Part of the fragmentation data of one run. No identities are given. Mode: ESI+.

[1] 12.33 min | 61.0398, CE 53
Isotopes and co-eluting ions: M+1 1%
strong (>30%): 61.040
weak (<5%): 53.150 55.195

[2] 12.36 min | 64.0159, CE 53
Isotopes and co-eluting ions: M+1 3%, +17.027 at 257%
strong (>30%): 52.469 53.902 64.019

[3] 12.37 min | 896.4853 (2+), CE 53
strong (>30%): 130.065 896.497
medium (5-30%): 124.828 129.856 132.081 135.999 144.082 159.092 171.113 181.097 200.887 287.151 664.644 809.626 882.477

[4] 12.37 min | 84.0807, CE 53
strong (>30%): 56.050 84.081

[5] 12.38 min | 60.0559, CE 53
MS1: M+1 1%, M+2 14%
strong (>30%): 60.056
medium (5-30%): 60.045 60.081

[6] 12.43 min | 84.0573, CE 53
strong (>30%): 56.050
medium (5-30%): 66.818 80.644

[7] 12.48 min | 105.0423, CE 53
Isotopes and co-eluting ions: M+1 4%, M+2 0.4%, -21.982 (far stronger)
strong (>30%): 60.045
medium (5-30%): 88.040

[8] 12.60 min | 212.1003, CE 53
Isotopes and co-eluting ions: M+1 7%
strong (>30%): 75.509 101.269 115.557 134.537 212.101
medium (5-30%): 62.286 62.824 130.746 136.109

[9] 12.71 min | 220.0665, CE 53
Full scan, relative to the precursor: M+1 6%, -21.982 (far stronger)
strong (>30%): 125.015 142.835 177.061 194.218 220.068
medium (5-30%): 73.043 152.063 163.032 206.075

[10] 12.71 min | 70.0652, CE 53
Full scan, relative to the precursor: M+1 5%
strong (>30%): 70.065
weak (<5%): 68.050

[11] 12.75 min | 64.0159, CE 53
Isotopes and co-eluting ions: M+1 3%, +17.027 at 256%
strong (>30%): 60.243 60.261 64.019

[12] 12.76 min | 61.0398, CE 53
strong (>30%): 61.040
weak (<5%): 50.340

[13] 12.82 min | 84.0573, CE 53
strong (>30%): 56.050
medium (5-30%): 57.875 63.334 69.747 73.381

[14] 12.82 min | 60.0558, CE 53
strong (>30%): 60.056
medium (5-30%): 60.081

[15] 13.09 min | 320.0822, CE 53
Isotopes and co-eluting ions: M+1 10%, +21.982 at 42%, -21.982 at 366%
strong (>30%): 152.649 191.041 202.248 320.084
medium (5-30%): 58.643 59.756

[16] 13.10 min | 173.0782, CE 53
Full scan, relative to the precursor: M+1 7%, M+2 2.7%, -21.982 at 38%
strong (>30%): 86.097
medium (5-30%): 63.913 68.942 91.948 91.953 112.136 121.090 173.080

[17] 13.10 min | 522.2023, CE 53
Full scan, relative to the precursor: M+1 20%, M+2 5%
strong (>30%): 56.075 60.006 71.073 98.984 164.880 224.241 313.352

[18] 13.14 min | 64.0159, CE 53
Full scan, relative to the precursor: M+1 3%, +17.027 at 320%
strong (>30%): 61.303 64.018

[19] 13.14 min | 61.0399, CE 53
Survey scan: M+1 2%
strong (>30%): 61.040
weak (<5%): 54.270

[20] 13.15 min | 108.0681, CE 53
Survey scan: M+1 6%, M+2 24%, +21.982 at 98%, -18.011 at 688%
strong (>30%): 54.866 66.598 74.660 78.208 84.180 91.746 102.627

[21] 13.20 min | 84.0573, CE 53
strong (>30%): 56.050
medium (5-30%): 53.959

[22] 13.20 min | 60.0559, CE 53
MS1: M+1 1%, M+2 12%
strong (>30%): 60.056
medium (5-30%): 60.081

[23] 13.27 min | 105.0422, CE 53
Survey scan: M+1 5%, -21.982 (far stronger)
strong (>30%): 60.045
medium (5-30%): 57.012 73.044 93.120

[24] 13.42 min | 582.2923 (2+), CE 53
strong (>30%): 84.081 86.097
medium (5-30%): 84.045 88.040 129.103 582.299 961.442
weak (<5%): 154.285 217.084 226.119 374.600 537.766 690.583 888.296

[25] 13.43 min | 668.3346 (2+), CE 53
strong (>30%): 110.061 129.103 668.334 745.609 908.657
medium (5-30%): 100.076 184.153 202.243 256.325 278.655 296.857 374.554 708.233

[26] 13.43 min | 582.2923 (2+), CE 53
strong (>30%): 84.081 86.097
medium (5-30%): 84.045 88.040 88.887 91.953 108.162 129.103 208.110 223.162 377.442 391.594 582.289 647.358 961.885 1045.086

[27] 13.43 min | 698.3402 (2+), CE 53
strong (>30%): 120.081 130.087 698.345
medium (5-30%): 102.055 103.055 112.076 129.733 175.119 416.689 1115.892 1389.917

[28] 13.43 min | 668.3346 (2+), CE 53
strong (>30%): 129.103 614.800 668.336 1108.061
medium (5-30%): 100.076 114.039 229.673 237.745 468.806 615.311 960.279

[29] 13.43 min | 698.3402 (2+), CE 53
strong (>30%): 103.055 120.081 130.087 698.342
medium (5-30%): 102.056 104.059 129.391 129.492 209.918 226.405 369.241 410.434 993.007

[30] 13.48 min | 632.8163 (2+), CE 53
strong (>30%): 129.102 130.087 632.820
medium (5-30%): 88.039 88.044 91.952 112.076 117.202 166.824 170.998 173.704 175.109 186.386 205.893 226.118 451.880 579.288 710.011 828.442

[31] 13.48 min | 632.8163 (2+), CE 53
strong (>30%): 112.076 129.102 130.087 632.821
medium (5-30%): 88.040 97.727 111.478 114.121 126.091 194.998 244.129 291.441 304.423 320.513 434.178 467.780 588.791

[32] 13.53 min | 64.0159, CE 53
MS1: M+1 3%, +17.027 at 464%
strong (>30%): 53.156 54.594 60.836 64.019

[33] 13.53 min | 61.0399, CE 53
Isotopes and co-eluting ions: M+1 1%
strong (>30%): 61.040
weak (<5%): 51.887 52.239 54.108 54.580 56.185 56.357

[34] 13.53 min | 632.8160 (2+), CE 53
strong (>30%): 88.040 112.076 129.103 130.087
medium (5-30%): 91.950 98.024 113.080 118.302 139.087 153.102 153.481 157.098 173.129 185.093 218.414 243.097 502.335 588.790 634.320 1063.499 1064.502 1232.121

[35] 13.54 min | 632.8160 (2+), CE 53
strong (>30%): 87.981 88.876 92.432 98.061 112.076 129.103 130.087 138.518 231.566 233.261 242.595 358.806 987.815

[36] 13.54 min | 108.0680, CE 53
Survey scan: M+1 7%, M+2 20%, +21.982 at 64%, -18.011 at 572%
strong (>30%): 54.133 61.063 63.485 70.067 92.563 104.563

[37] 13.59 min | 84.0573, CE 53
strong (>30%): 56.050
medium (5-30%): 66.935 76.054

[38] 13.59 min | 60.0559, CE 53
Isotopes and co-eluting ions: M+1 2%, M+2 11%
strong (>30%): 60.056
medium (5-30%): 60.045 60.081

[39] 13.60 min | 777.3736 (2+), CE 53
strong (>30%): 120.081 777.380
medium (5-30%): 115.971 141.066 154.901 154.913 159.785 163.629 171.077 175.120 189.581 200.634 268.759 288.203 441.905 871.604 923.748

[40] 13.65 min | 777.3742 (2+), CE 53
strong (>30%): 120.081 777.380
medium (5-30%): 113.071 127.050 131.082 144.066 159.078 171.077 175.119 183.076 185.092 186.090 187.092 189.087 208.236 217.081 233.166 288.204 456.407 578.326 977.500 1300.173

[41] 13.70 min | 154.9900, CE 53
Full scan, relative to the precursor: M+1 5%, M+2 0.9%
strong (>30%): 50.517 65.967 69.922 79.055 109.456 129.502

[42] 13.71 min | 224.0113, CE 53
strong (>30%): 56.943 72.937 113.964 131.975
medium (5-30%): 55.935 90.948 125.016 141.959 154.991 159.970 182.986
weak (<5%): 91.948 207.058

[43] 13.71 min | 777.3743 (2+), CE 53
strong (>30%): 120.081 778.879
medium (5-30%): 120.088 121.084 154.025 159.077 185.092 287.818 871.582

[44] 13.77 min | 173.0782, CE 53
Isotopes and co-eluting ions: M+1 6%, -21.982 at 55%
strong (>30%): 86.097 173.079
medium (5-30%): 52.836 56.245 98.561 132.102 161.559 164.527

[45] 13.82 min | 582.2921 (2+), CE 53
strong (>30%): 84.081 86.097 91.951 582.294
medium (5-30%): 83.877 100.408 104.230 127.779 135.144 136.612 299.969 394.005 398.714

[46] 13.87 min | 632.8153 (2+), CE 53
strong (>30%): 112.076 129.103 130.087 632.808
medium (5-30%): 88.040 91.952 219.776 375.038 513.817 1044.501

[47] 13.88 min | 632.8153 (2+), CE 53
strong (>30%): 91.948 91.954 129.103 130.087 632.815 1143.569
medium (5-30%): 89.843 100.230 107.922 120.925 128.952 175.108 202.575 230.069 406.515 429.374 438.917 1094.140

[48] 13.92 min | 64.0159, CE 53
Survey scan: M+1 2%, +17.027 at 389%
strong (>30%): 51.085 59.325

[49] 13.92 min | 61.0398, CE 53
strong (>30%): 61.040
weak (<5%): 52.443

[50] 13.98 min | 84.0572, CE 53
strong (>30%): 56.050
medium (5-30%): 59.199 68.304 69.475

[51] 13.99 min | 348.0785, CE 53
strong (>30%): 71.073 104.108 154.085 229.292 269.996 280.093

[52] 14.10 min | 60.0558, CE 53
strong (>30%): 60.056
medium (5-30%): 60.045 60.081

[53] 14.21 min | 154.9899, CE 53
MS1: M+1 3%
strong (>30%): 54.261 54.591 55.328 58.532 98.254 114.092

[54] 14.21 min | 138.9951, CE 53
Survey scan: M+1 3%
strong (>30%): 58.019 91.923 92.110 93.045 97.043

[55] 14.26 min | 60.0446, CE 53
strong (>30%): 60.056
medium (5-30%): 60.081

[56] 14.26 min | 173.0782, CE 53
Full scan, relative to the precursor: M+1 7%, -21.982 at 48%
strong (>30%): 84.081 86.097
medium (5-30%): 54.910 173.080

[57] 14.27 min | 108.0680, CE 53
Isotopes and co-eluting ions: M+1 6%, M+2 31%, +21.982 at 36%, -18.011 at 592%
strong (>30%): 58.371 59.169 59.231 79.755 80.248

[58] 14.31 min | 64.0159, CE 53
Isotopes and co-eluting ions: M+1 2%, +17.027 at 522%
strong (>30%): 56.390 64.019

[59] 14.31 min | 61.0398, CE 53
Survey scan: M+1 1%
strong (>30%): 61.040
weak (<5%): 57.422

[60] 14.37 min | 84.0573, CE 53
strong (>30%): 56.050
medium (5-30%): 63.554

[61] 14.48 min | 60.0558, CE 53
strong (>30%): 60.056
medium (5-30%): 60.045 60.081

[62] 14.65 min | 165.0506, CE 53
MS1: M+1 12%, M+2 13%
strong (>30%): 51.032 56.017 62.023 127.889

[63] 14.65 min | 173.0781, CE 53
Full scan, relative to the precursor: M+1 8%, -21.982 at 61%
strong (>30%): 86.097
medium (5-30%): 67.000 106.008 117.876

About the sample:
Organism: Rattus norvegicus
Mass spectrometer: Thermo Q Exactive Orbitrap
Time: 3 weeks treatment
Material: serum
Treatment: fluoxetine
Dose: 15 mg/kg/day
Health: control (group housed)
Sample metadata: group: Control
Title: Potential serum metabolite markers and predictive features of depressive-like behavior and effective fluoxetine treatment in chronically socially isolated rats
